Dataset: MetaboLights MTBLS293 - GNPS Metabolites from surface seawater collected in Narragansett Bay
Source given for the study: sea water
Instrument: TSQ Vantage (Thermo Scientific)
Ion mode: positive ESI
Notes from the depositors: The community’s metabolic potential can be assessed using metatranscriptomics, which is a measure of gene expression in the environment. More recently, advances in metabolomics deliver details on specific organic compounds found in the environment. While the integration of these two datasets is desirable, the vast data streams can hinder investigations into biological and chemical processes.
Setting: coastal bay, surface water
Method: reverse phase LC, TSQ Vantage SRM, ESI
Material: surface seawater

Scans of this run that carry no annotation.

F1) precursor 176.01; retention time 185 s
m/z: 88.91; Int: 13
m/z: 129.91; Int: 30
m/z: 134.86; Int: 39
m/z: 145.40; Int: 20
m/z: 147.94; Int: 9
m/z: 155.45; Int: 14
m/z: 158.08; Int: 100
m/z: 159.09; Int: 22
m/z: 166.17; Int: 15
m/z: 166.79; Int: 13

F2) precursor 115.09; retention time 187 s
m/z: 68.95; Int: 28
m/z: 72.13; Int: 15
m/z: 73.01; Int: 9
m/z: 73.95; Int: 25
m/z: 86.92; Int: 13
m/z: 87.90; Int: 29
m/z: 93.52; Int: 8
m/z: 96.87; Int: 100
m/z: 98.00; Int: 26
m/z: 103.31; Int: 7

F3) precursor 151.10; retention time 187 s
m/z: 88.92; Int: 20
m/z: 89.83; Int: 37
m/z: 107.93; Int: 27
m/z: 110.95; Int: 19
m/z: 125.10; Int: 25
m/z: 130.85; Int: 60
m/z: 131.58; Int: 11
m/z: 134.01; Int: 96
m/z: 135.06; Int: 100
m/z: 143.01; Int: 25

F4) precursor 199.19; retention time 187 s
m/z: 83.02; Int: 6
m/z: 83.91; Int: 5
m/z: 96.96; Int: 6
m/z: 97.93; Int: 7
m/z: 111.03; Int: 4
m/z: 121.95; Int: 5
m/z: 156.89; Int: 7
m/z: 157.94; Int: 100
m/z: 181.04; Int: 18
m/z: 199.17; Int: 56

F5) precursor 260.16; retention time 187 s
m/z: 171.01; Int: 5
m/z: 219.03; Int: 6
m/z: 223.87; Int: 15
m/z: 242.10; Int: 100
m/z: 243.07; Int: 64

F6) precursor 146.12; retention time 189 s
m/z: 89.98; Int: 4
m/z: 99.94; Int: 14
m/z: 102.87; Int: 10
m/z: 103.98; Int: 39
m/z: 105.04; Int: 4
m/z: 118.08; Int: 69
m/z: 125.23; Int: 12
m/z: 127.91; Int: 100
m/z: 129.03; Int: 41
m/z: 145.93; Int: 34

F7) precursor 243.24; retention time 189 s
m/z: 127.00; Int: 16
m/z: 175.15; Int: 7
m/z: 197.11; Int: 25
m/z: 198.15; Int: 100
m/z: 200.19; Int: 7
m/z: 201.05; Int: 9
m/z: 201.93; Int: 14
m/z: 225.02; Int: 54
m/z: 226.05; Int: 15
m/z: 243.09; Int: 19

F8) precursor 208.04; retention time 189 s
m/z: 149.01; Int: 12
m/z: 162.01; Int: 22
m/z: 162.91; Int: 10
m/z: 166.08; Int: 13
m/z: 166.94; Int: 36
m/z: 180.12; Int: 12
m/z: 184.92; Int: 12
m/z: 189.96; Int: 100
m/z: 191.03; Int: 22
m/z: 208.13; Int: 32

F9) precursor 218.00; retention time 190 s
m/z: 142.98; Int: 19
m/z: 155.06; Int: 49
m/z: 171.05; Int: 31
m/z: 172.07; Int: 22
m/z: 173.04; Int: 19
m/z: 176.89; Int: 100
m/z: 181.85; Int: 13
m/z: 199.03; Int: 25
m/z: 199.94; Int: 18
m/z: 201.08; Int: 42

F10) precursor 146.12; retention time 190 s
m/z: 87.91; Int: 19
m/z: 100.90; Int: 61
m/z: 102.00; Int: 16
m/z: 106.05; Int: 30
m/z: 114.99; Int: 92
m/z: 119.06; Int: 17
m/z: 125.89; Int: 21
m/z: 126.48; Int: 24
m/z: 128.94; Int: 99
m/z: 130.08; Int: 100

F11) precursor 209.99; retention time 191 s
m/z: 151.13; Int: 14
m/z: 154.06; Int: 16
m/z: 163.97; Int: 14
m/z: 168.99; Int: 100
m/z: 173.88; Int: 16
m/z: 183.13; Int: 13
m/z: 192.15; Int: 37
m/z: 193.01; Int: 62
m/z: 194.07; Int: 45
m/z: 210.11; Int: 35

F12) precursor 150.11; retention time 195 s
m/z: 87.98; Int: 3
m/z: 105.79; Int: 9
m/z: 121.97; Int: 4
m/z: 123.01; Int: 3
m/z: 129.33; Int: 78
m/z: 132.01; Int: 27
m/z: 132.98; Int: 100
m/z: 138.28; Int: 24
m/z: 150.15; Int: 9

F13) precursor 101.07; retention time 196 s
m/z: 58.87; Int: 27
m/z: 59.83; Int: 100
m/z: 73.05; Int: 11
m/z: 82.94; Int: 34
m/z: 84.07; Int: 11
m/z: 100.91; Int: 5

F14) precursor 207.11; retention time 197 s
m/z: 133.20; Int: 8
m/z: 146.97; Int: 5
m/z: 161.09; Int: 11
m/z: 162.01; Int: 6
m/z: 163.12; Int: 6
m/z: 165.00; Int: 21
m/z: 179.09; Int: 8
m/z: 182.82; Int: 9
m/z: 188.94; Int: 100
m/z: 206.96; Int: 24

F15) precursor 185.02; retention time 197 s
m/z: 113.04; Int: 10
m/z: 135.04; Int: 7
m/z: 139.04; Int: 7
m/z: 140.93; Int: 18
m/z: 143.83; Int: 100
m/z: 149.13; Int: 10
m/z: 156.92; Int: 9
m/z: 163.95; Int: 6
m/z: 167.03; Int: 92
m/z: 168.06; Int: 24

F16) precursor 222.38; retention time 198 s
m/z: 118.89; Int: 10
m/z: 119.94; Int: 51
m/z: 140.89; Int: 10
m/z: 178.00; Int: 17
m/z: 178.95; Int: 24
m/z: 180.94; Int: 51
m/z: 198.89; Int: 12
m/z: 204.04; Int: 57
m/z: 205.05; Int: 32
m/z: 207.16; Int: 100

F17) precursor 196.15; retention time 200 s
m/z: 83.94; Int: 7
m/z: 149.83; Int: 17
m/z: 150.91; Int: 9
m/z: 153.93; Int: 11
m/z: 154.86; Int: 100
m/z: 160.85; Int: 25
m/z: 172.86; Int: 6
m/z: 178.01; Int: 29
m/z: 178.97; Int: 17
m/z: 196.12; Int: 28

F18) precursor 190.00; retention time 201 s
m/z: 143.01; Int: 14
m/z: 144.00; Int: 19
m/z: 148.86; Int: 100
m/z: 161.96; Int: 10
m/z: 166.79; Int: 8
m/z: 171.13; Int: 11
m/z: 172.05; Int: 74
m/z: 173.00; Int: 25
m/z: 177.68; Int: 17
m/z: 190.12; Int: 11

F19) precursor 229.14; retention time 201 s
m/z: 69.88; Int: 17
m/z: 128.88; Int: 24
m/z: 146.87; Int: 34
m/z: 151.04; Int: 8
m/z: 181.03; Int: 4
m/z: 183.12; Int: 12
m/z: 187.94; Int: 11
m/z: 192.98; Int: 12
m/z: 201.16; Int: 6
m/z: 210.98; Int: 100

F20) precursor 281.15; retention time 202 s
m/z: 135.97; Int: 24
m/z: 181.95; Int: 100
m/z: 235.03; Int: 13
m/z: 239.87; Int: 3
m/z: 245.17; Int: 3
m/z: 263.11; Int: 10
m/z: 264.10; Int: 7

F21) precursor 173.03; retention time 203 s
m/z: 88.97; Int: 3
m/z: 127.03; Int: 4
m/z: 127.94; Int: 10
m/z: 129.03; Int: 2
m/z: 131.80; Int: 100
m/z: 149.86; Int: 4
m/z: 154.95; Int: 11
m/z: 155.94; Int: 3
m/z: 173.00; Int: 8

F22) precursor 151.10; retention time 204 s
m/z: 62.85; Int: 2
m/z: 86.89; Int: 2
m/z: 88.87; Int: 100
m/z: 106.91; Int: 14
m/z: 109.91; Int: 12
m/z: 130.15; Int: 15
m/z: 132.99; Int: 61
m/z: 134.00; Int: 3
m/z: 138.87; Int: 7
m/z: 150.97; Int: 4

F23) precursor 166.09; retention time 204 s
m/z: 110.94; Int: 3
m/z: 111.97; Int: 4
m/z: 119.90; Int: 7
m/z: 121.95; Int: 6
m/z: 125.87; Int: 6
m/z: 126.86; Int: 11
m/z: 140.09; Int: 2
m/z: 149.82; Int: 12
m/z: 150.98; Int: 100

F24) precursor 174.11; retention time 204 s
m/z: 97.83; Int: 18
m/z: 127.95; Int: 36
m/z: 129.00; Int: 31
m/z: 131.92; Int: 44
m/z: 132.84; Int: 100
m/z: 146.10; Int: 16
m/z: 153.31; Int: 29
m/z: 155.94; Int: 98
m/z: 157.01; Int: 84
m/z: 174.08; Int: 87

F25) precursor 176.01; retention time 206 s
m/z: 87.94; Int: 10
m/z: 129.93; Int: 22
m/z: 131.15; Int: 8
m/z: 134.98; Int: 14
m/z: 148.20; Int: 8
m/z: 155.47; Int: 18
m/z: 157.90; Int: 100
m/z: 159.15; Int: 18
m/z: 166.41; Int: 15
m/z: 167.07; Int: 15

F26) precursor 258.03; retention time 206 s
m/z: 171.13; Int: 5
m/z: 198.01; Int: 6
m/z: 211.96; Int: 100
m/z: 213.09; Int: 10
m/z: 216.14; Int: 5
m/z: 216.99; Int: 38
m/z: 230.89; Int: 4
m/z: 240.12; Int: 9
m/z: 241.03; Int: 22
m/z: 248.25; Int: 4

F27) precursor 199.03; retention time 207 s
m/z: 68.89; Int: 29
m/z: 80.89; Int: 37
m/z: 82.92; Int: 63
m/z: 93.06; Int: 37
m/z: 96.99; Int: 57
m/z: 106.97; Int: 37
m/z: 121.09; Int: 38
m/z: 157.84; Int: 94
m/z: 181.03; Int: 35
m/z: 199.18; Int: 100

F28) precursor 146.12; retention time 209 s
m/z: 100.10; Int: 48
m/z: 103.94; Int: 40
m/z: 117.91; Int: 100
m/z: 124.94; Int: 33
m/z: 128.01; Int: 85
m/z: 129.07; Int: 48
m/z: 133.89; Int: 12
m/z: 134.52; Int: 13
m/z: 137.09; Int: 50
m/z: 146.01; Int: 16

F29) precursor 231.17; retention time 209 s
m/z: 85.92; Int: 100
m/z: 185.02; Int: 16
m/z: 189.96; Int: 3
m/z: 195.01; Int: 3
m/z: 201.02; Int: 2
m/z: 213.05; Int: 20
m/z: 213.99; Int: 3
m/z: 231.19; Int: 2

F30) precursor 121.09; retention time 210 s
m/z: 58.87; Int: 21
m/z: 76.99; Int: 3
m/z: 88.85; Int: 46
m/z: 100.57; Int: 3
m/z: 102.93; Int: 100
